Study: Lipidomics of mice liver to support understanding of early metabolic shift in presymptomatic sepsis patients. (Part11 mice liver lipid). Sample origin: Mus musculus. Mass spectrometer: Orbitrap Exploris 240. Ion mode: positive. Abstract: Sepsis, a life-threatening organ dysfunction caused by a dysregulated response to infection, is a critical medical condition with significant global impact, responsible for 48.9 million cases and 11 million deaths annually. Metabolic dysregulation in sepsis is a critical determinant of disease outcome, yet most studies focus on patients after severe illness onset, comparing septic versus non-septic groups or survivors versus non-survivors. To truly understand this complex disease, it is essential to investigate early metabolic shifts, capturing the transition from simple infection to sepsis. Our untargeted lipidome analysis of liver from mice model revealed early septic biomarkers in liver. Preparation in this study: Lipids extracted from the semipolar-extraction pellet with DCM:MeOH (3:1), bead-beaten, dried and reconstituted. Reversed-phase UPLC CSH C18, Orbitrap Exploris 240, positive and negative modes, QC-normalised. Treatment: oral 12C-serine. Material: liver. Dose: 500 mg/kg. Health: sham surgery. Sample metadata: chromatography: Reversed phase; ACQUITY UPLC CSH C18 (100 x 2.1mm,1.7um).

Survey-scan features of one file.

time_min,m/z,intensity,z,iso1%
13.87,922.770,2.2e5,-,-
13.87,778.914,1.9e5,-,-
13.88,1082.255,2.1e6,1,100
13.88,220.935,2.6e5,-,-
13.88,1343.335,2.2e5,-,-
13.89,698.255,1.8e6,1,62
13.89,684.570,1.5e6,1,36
13.91,693.686,1.4e6,-,-
13.92,1221.493,2.2e6,1,76
13.92,602.587,1.8e6,1,34
13.92,285.010,9.4e5,-,-
13.92,1368.261,9.0e5,1,69
13.92,1104.316,8.3e5,1,65
13.92,848.514,7.1e5,-,-
13.92,1119.330,6.5e5,-,-
13.92,624.236,6.0e5,-,-
13.92,665.461,4.7e5,-,-
13.92,682.487,3.5e5,-,-
13.93,203.086,2.5e6,-,-
13.93,1261.373,2.1e6,-,-
13.93,1241.274,2.1e6,-,-
13.93,1247.358,2.0e6,-,-
13.93,1186.313,1.8e6,1,95
13.93,1172.305,1.7e6,1,116
13.93,1311.196,1.6e6,1,67
13.93,355.070,1.5e6,-,-
13.93,299.062,1.2e6,-,-
13.93,1141.207,1.1e6,1,71
13.93,764.574,1.1e6,1,41
13.93,1162.284,1.0e6,1,96
13.93,1310.194,1.0e6,-,-
13.93,1278.307,8.2e5,-,-
13.93,371.102,8.0e5,-,-
13.93,227.451,7.6e5,-,-
13.93,305.341,7.2e5,-,-
13.93,1205.322,7.2e5,1,100
13.93,305.591,7.1e5,-,-
13.93,1156.183,5.8e5,-,-
13.93,305.081,5.6e5,-,-
13.93,305.091,5.6e5,-,-
13.93,1392.190,5.5e5,-,-
13.93,305.581,5.2e5,-,-
13.93,308.025,3.7e5,-,-
13.94,722.528,1.7e6,-,-
13.94,359.029,1.4e6,1,35
13.94,823.666,9.4e5,-,-
13.94,1139.205,8.8e5,1,86
13.94,268.978,6.8e5,-,-
13.94,1234.359,5.5e5,-,-
13.94,1180.290,5.1e5,-,-
13.94,1367.257,4.9e5,-,-
13.95,269.226,2.5e6,1,25
13.95,1382.289,1.6e6,-,-
13.95,1332.224,6.6e5,-,-
13.95,1387.288,5.7e5,-,-
13.96,1069.368,2.7e6,1,77
13.96,1068.366,2.4e6,-,-
13.96,564.644,1.2e6,-,-
13.96,1265.206,9.4e5,-,-
13.96,936.306,8.5e5,-,-
13.96,937.307,8.3e5,1,86
13.96,1285.272,5.2e5,-,-
13.96,1073.306,5.2e5,-,-
13.97,818.225,2.3e6,-,-
13.97,819.225,2.0e6,1,78
13.97,1082.378,1.0e6,1,95
13.97,828.650,1.0e6,1,68
13.97,998.287,8.1e5,1,82
13.97,1242.174,7.7e5,-,-
13.97,982.295,7.0e5,1,94
13.97,833.605,6.4e5,1,58
13.97,1081.363,6.2e5,-,-
13.97,522.443,5.9e5,-,-
13.97,1279.224,5.4e5,1,98
13.97,964.250,5.3e5,-,-
13.97,1072.305,4.1e5,-,-
13.97,1001.287,3.9e5,-,-
13.98,664.587,2.0e6,1,41
13.98,1387.194,1.9e6,-,-
13.98,1389.192,1.7e6,1,71
13.98,1112.339,1.3e6,1,96
13.98,1442.256,8.5e5,-,-
13.98,1445.256,8.4e5,1,79
13.98,985.292,4.1e5,-,-
13.98,1252.223,3.7e5,-,-
13.98,759.226,2.9e5,3,147
13.98,1288.270,2.9e5,-,-
13.98,1327.317,2.7e5,-,-
13.98,361.366,2.5e5,-,-
13.98,1414.222,2.1e5,-,-
13.99,669.543,2.0e6,1,39
13.99,685.517,9.7e5,1,44
13.99,1325.320,7.0e5,-,-
13.99,1286.272,4.9e5,-,-
13.99,1310.299,2.9e5,-,-
13.99,1373.363,2.4e5,-,-
13.99,728.496,2.0e5,-,-
14.01,549.507,3.1e5,-,-
14.01,220.935,2.7e5,-,-
14.01,626.572,2.5e5,-,-
14.01,968.315,2.4e5,-,-
14.01,350.892,2.2e5,-,-
14.02,686.440,6.1e5,-,-
14.02,1140.734,4.4e5,1,80
14.02,1039.251,3.8e5,1,89
14.02,631.527,3.4e5,-,-
14.02,1284.271,3.4e5,-,-
14.02,274.274,2.2e5,-,-
14.02,1283.308,2.1e5,-,-
14.02,676.588,2.0e5,-,-
14.03,1218.255,1.7e6,1,111
14.03,1102.318,1.2e6,1,103
14.03,1079.239,9.1e5,-,-
14.03,1095.216,8.6e5,1,97
14.03,1203.225,8.3e5,-,-
14.03,593.598,7.9e5,1,41
14.03,1117.334,7.5e5,1,94
14.03,1202.226,5.9e5,-,-
14.03,1197.139,5.5e5,1,113
14.03,1159.185,5.0e5,1,53
14.03,1120.331,2.5e5,-,-
14.03,951.198,2.1e5,-,-
14.03,622.612,2.0e5,-,-
14.04,1080.236,1.0e6,1,93
14.04,666.687,7.9e5,1,43
14.04,1217.238,2.9e5,-,-
14.04,810.602,2.6e5,-,-
14.04,949.199,2.2e5,-,-
14.04,1185.158,2.2e5,-,-
14.04,654.566,2.0e5,-,-
14.04,1136.345,1.9e5,-,-
14.05,652.588,2.4e5,-,-
14.05,615.580,2.2e5,-,-
14.06,966.226,8.5e5,1,92
14.06,701.409,5.6e5,-,-
14.06,1477.245,2.4e5,-,-
14.06,657.543,2.3e5,-,-
14.07,710.518,2.7e5,-,-
14.08,269.226,2.5e6,1,22
14.08,587.423,3.5e5,-,-
14.09,548.459,5.7e5,1,47
14.09,666.640,3.2e5,-,-
14.09,811.104,2.0e5,-,-
14.11,1144.272,1.9e6,1,103
14.11,1158.287,1.5e6,1,97
14.11,707.702,1.2e6,1,49
14.11,616.603,1.0e6,1,53
14.11,1190.313,8.1e5,1,93
14.11,672.568,5.4e5,-,-
14.11,1137.172,5.2e5,1,94
14.11,1140.214,4.4e5,1,99
14.11,1250.227,3.7e5,1,122
14.11,1143.266,3.4e5,-,-
14.11,468.390,3.0e5,-,-
14.11,610.184,3.0e5,-,-
14.11,648.628,2.6e5,-,-
14.11,693.687,2.3e5,-,-
14.11,1157.270,2.2e5,-,-
14.11,688.622,2.1e5,-,-
14.11,1101.215,2.1e5,1,68
14.12,1207.302,1.7e6,1,120
14.12,1206.304,1.3e6,-,-
14.12,1192.314,9.6e5,1,61
14.12,1137.253,8.6e5,1,61
14.12,1263.357,5.9e5,1,118
14.12,1262.357,4.7e5,-,-
14.12,1156.183,3.7e5,1,86
14.12,681.687,3.3e5,-,-
14.12,1052.373,2.9e5,-,-
14.12,1155.183,2.7e5,-,-
14.13,1330.225,2.0e6,1,57
14.13,608.598,1.2e6,1,48
14.13,630.580,1.0e6,1,49
14.13,590.588,3.8e5,1,48
14.13,1054.371,3.4e5,1,67
14.13,1053.372,3.1e5,-,-
14.13,1038.349,2.5e5,-,-
14.13,1017.237,2.3e5,1,89
14.13,1372.268,2.0e5,1,59
14.14,1024.340,5.2e5,1,91
14.14,1356.253,5.1e5,1,74
14.14,736.642,4.2e5,1,51
14.14,820.663,2.1e5,-,-
14.14,1476.243,2.0e5,-,-
14.15,1205.240,2.2e6,1,82
14.15,680.583,1.4e6,1,45
14.15,1203.227,6.7e5,-,-
14.15,685.538,6.6e5,1,44
14.15,701.511,5.3e5,-,-
14.15,1202.226,4.9e5,-,-
14.15,770.259,4.8e5,1,58
14.15,708.614,3.5e5,-,-
14.15,1143.169,3.3e5,-,-
14.15,982.301,3.0e5,-,-
14.15,1294.285,2.7e5,1,127
14.15,228.105,2.6e5,-,-
14.15,1184.416,2.6e5,-,-
14.15,695.559,2.4e5,-,-
14.15,798.682,2.3e5,-,-
14.15,1189.374,2.0e5,-,-
